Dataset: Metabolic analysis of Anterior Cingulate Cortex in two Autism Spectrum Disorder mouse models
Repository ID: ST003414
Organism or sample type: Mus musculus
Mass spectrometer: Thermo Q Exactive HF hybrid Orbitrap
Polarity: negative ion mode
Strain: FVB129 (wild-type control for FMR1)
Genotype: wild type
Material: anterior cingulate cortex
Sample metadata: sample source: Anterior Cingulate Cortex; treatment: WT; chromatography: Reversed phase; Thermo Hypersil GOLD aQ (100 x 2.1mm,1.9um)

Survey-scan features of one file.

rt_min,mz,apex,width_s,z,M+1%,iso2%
1.45,302.964,1.6e5,16,-,-,-
1.45,515.891,1.5e5,10,-,-,-
1.45,294.904,1.4e5,9,-,-,-
1.45,376.907,1.2e5,8,-,-,-
1.45,572.862,1.1e5,7,-,-,-
1.45,626.886,1.0e5,8,-,-,-
1.45,385.965,1.0e5,9,-,-,-
1.45,378.923,1.0e5,8,-,-,-
1.46,145.099,1.1e6,28,1,7,-
1.46,334.949,4.6e5,18,1,32,19
1.46,319.936,2.5e5,16,-,-,-
1.46,417.913,2.3e5,12,-,-,-
1.46,235.907,2.1e5,7,-,-,-
1.46,278.930,1.6e5,10,-,-,-
1.46,400.941,1.6e5,13,-,-,-
1.46,214.906,1.4e5,13,-,-,-
1.46,500.916,1.2e5,9,-,-,-
1.46,514.893,1.1e5,9,-,-,-
1.46,112.986,1.1e5,12,-,-,-
1.48,400.978,1.2e5,13,-,-,-
1.49,236.038,2.2e5,13,-,-,-
1.49,608.890,1.2e5,13,-,-,-
1.49,592.915,1.1e5,14,-,-,-
1.49,416.915,9.8e4,13,-,-,-
1.50,118.927,1.8e5,11,-,-,-
1.50,467.895,1.3e5,15,-,-,-
1.51,100.934,5.0e5,21,-,-,-
1.51,131.945,1.4e5,8,-,-,-
1.51,365.996,1.3e5,4,-,-,-
1.51,607.891,1.3e5,13,-,-,-
1.51,483.118,1.2e5,10,-,-,-
1.51,591.917,9.8e4,14,-,-,-
1.52,116.921,7.5e5,20,-,-,-
1.52,419.065,2.5e5,4,-,-,-
1.52,451.091,1.9e5,6,1,18,-
1.53,318.938,1.8e5,16,-,-,-
1.53,509.914,1.2e5,16,-,-,-
1.53,468.901,1.0e5,16,-,-,-
1.54,117.920,1.9e5,19,-,-,-
1.56,113.927,2.7e5,22,-,-,-
1.56,297.244,1.2e5,498,-,-,-
1.56,236.043,2.2e5,3,-,-,-
1.56,235.044,1.3e5,3,-,-,-
1.57,510.912,1.2e5,16,-,-,-
1.57,132.924,5.1e5,45,-,-,-
1.57,213.909,2.1e5,31,-,-,-
1.57,508.916,1.2e5,17,-,-,-
1.58,270.004,1.5e5,30,-,-,-
1.59,234.962,1.1e5,23,-,-,-
1.59,322.059,1.4e5,25,-,-,-
1.59,212.911,1.1e5,29,-,-,-
1.60,235.039,1.5e5,9,-,-,-
1.62,173.105,6.7e5,62,-,-,-
1.62,235.988,2.1e5,27,-,-,-
1.63,235.912,1.7e5,6,-,-,-
1.63,234.915,9.8e4,6,-,-,-
1.68,246.021,1.5e5,9,-,-,-
1.68,234.988,1.4e5,26,-,-,-
1.68,149.047,1.3e5,11,-,-,-
1.69,287.981,1.0e5,12,-,-,-
1.70,230.047,2.2e5,9,-,-,-
1.71,324.007,2.5e5,11,-,-,-
1.72,235.908,2.7e5,15,-,-,-
1.72,116.906,2.4e5,9,-,-,-
1.72,264.983,1.3e5,10,-,-,-
1.72,326.001,1.1e5,10,-,-,-
1.72,150.040,1.0e5,11,-,-,-
1.73,346.057,3.0e5,25,-,-,-
1.73,325.004,5.7e5,11,-,-,-
1.75,234.911,1.6e5,15,-,-,-
1.75,215.010,4.7e5,799,-,-,-
1.75,234.990,1.4e5,20,-,-,-
1.75,290.044,9.9e4,46,-,-,-
1.76,269.249,2.6e5,762,-,-,-
1.76,235.042,1.6e5,5,-,-,-
1.76,116.932,1.9e5,10,-,-,-
1.76,116.934,1.2e5,17,-,-,-
1.76,116.935,1.1e5,5,-,-,-
1.78,116.952,2.3e5,2,-,-,-
1.78,235.986,1.9e5,27,-,-,-
1.80,222.135,3.2e5,58,-,-,-
1.81,143.925,1.5e5,53,-,-,-
1.82,236.044,1.2e5,2,-,-,-
1.82,116.906,2.3e5,5,-,-,-
1.83,253.218,1.4e5,641,-,-,-
1.84,469.102,1.5e5,15,-,-,-
1.85,116.951,2.2e5,3,-,-,-
1.85,135.059,2.0e5,2,-,-,-
1.86,242.079,5.7e5,12,1,10,-
1.86,234.914,1.4e5,2,-,-,-
1.89,203.946,1.2e5,52,-,-,-
1.89,135.004,3.2e5,2,-,-,-
1.89,116.907,2.4e5,2,-,-,-
1.89,235.912,2.0e5,2,-,-,-
1.89,262.070,1.1e5,11,-,-,-
1.90,296.008,1.0e5,10,-,-,-
1.91,135.025,1.7e5,4,-,-,-
1.91,163.040,1.6e5,13,-,-,-
1.92,135.059,3.8e5,4,-,-,-
1.92,116.951,2.1e5,4,-,-,-
1.93,150.994,1.4e5,13,-,-,-
1.93,181.070,5.7e5,12,1,7,-
1.93,357.027,4.9e5,12,-,-,-
1.93,356.029,2.8e5,12,-,-,-
1.94,235.960,2.2e5,330,-,-,-
1.94,252.974,1.3e5,13,-,-,-
1.94,135.022,1.2e5,1,-,-,-
1.94,135.039,1.0e5,5,-,-,-
1.94,119.051,3.6e5,12,1,10,-
1.94,285.271,1.8e5,661,-,-,-
1.95,237.917,3.4e5,48,-,-,-
1.95,135.025,2.3e5,3,-,-,-
1.95,487.954,1.3e5,13,-,-,-
1.95,257.240,1.3e5,649,-,-,-
1.96,311.992,3.9e5,13,-,-,-
1.96,135.045,9.8e4,36,-,-,-
1.96,135.060,4.3e5,3,-,-,-
1.96,116.952,2.5e5,3,-,-,-
1.96,207.980,1.6e5,13,-,-,-
1.96,333.974,1.2e5,13,-,-,-
1.96,426.935,1.0e5,11,-,-,-
1.97,234.958,1.1e6,11,-,-,-
1.97,428.930,2.1e5,13,-,-,-
1.97,217.035,1.8e5,13,-,-,-
1.97,152.024,1.6e5,11,-,-,-
1.97,312.988,1.1e5,14,-,-,-
1.97,328.983,1.8e5,12,-,-,-
1.97,193.964,1.2e5,64,-,-,-
1.97,223.949,1.2e5,13,-,-,-
1.98,250.952,9.4e5,11,-,-,-
1.98,206.982,1.6e5,12,-,-,-
1.98,254.966,1.3e5,13,-,-,-
1.98,404.004,1.2e5,9,-,-,-
1.99,326.989,5.6e5,12,-,-,-
1.99,136.029,4.5e5,12,-,-,-
1.99,310.994,3.1e5,13,-,-,-
1.99,427.933,2.0e5,13,-,-,-
1.99,133.016,1.1e5,10,-,-,-
1.99,173.082,1.0e5,14,-,-,-
1.99,224.947,1.3e5,12,-,-,-
2.00,327.987,9.3e5,12,-,-,-
2.00,252.968,8.0e5,13,1,9,-
2.00,293.053,1.1e5,9,-,-,-
2.00,235.956,1.0e5,10,-,-,-
2.01,152.030,5.8e5,12,-,-,-
2.01,108.021,4.7e5,12,-,-,-
2.01,204.943,2.0e5,56,-,-,-
2.01,116.923,3.7e5,1,-,-,-
2.02,150.019,1.1e5,13,-,-,-
2.03,235.908,2.6e5,6,-,-,-
2.03,116.952,2.4e5,3,-,-,-
2.03,117.056,2.1e5,7,-,-,-
2.04,236.043,2.0e5,4,-,-,-
2.04,151.061,1.3e5,10,-,-,-
2.04,116.924,1.2e5,2,-,-,-
2.05,234.908,1.3e5,4,-,-,-
2.08,235.988,2.1e5,4,-,-,-
2.09,235.042,1.7e5,22,-,-,-
2.10,235.911,2.4e5,2,-,-,-
2.10,234.914,1.5e5,8,-,-,-
2.10,236.977,1.1e6,499,-,-,-
2.11,240.969,2.5e5,427,-,-,-
2.11,116.924,1.1e5,2,-,-,-
2.12,237.978,1.7e5,45,-,-,-
2.12,279.039,1.2e5,12,-,-,-
2.14,129.056,2.8e5,105,-,-,-
2.15,359.004,1.4e5,14,-,-,-
2.15,360.998,1.1e5,13,-,-,-
2.15,244.066,3.0e5,14,-,-,-
2.15,386.995,1.4e5,13,-,-,-
2.15,306.059,1.3e5,12,-,-,-
2.16,235.908,2.8e5,7,-,-,-
2.16,116.906,2.3e5,5,-,-,-
2.16,342.988,1.6e5,13,-,-,-
2.17,211.929,1.4e5,329,-,-,-
2.17,110.025,1.0e5,15,-,-,-
2.18,360.001,1.6e5,13,-,-,-
2.18,234.914,1.5e5,5,-,-,-
2.19,303.084,1.5e5,15,-,-,-
2.19,176.961,1.1e5,348,-,-,-
2.20,356.908,2.9e5,254,-,-,-
2.20,175.963,1.3e5,329,-,-,-
2.20,397.921,1.1e5,84,-,-,-
2.21,174.955,6.8e5,300,-,-,-
2.21,116.933,1.1e5,5,-,-,-
2.22,368.928,5.7e5,292,-,-,-
2.22,208.951,5.6e5,379,-,-,-
2.22,116.951,2.1e5,2,-,-,-
2.22,181.051,9.8e4,9,-,-,-
2.23,222.956,2.3e5,290,-,-,-
2.24,238.969,8.8e5,471,-,-,-
2.24,411.937,4.3e5,292,-,-,-
2.27,116.923,4.2e5,2,-,-,-
2.27,130.114,2.2e5,3,-,-,-
2.27,130.081,1.2e5,3,-,-,-
2.29,176.951,2.7e5,303,-,-,-
2.29,212.091,2.5e5,8,-,-,-
2.29,469.102,1.0e5,9,-,-,-
2.30,116.907,2.2e5,2,-,-,-
2.30,306.050,1.1e6,8,-,-,-
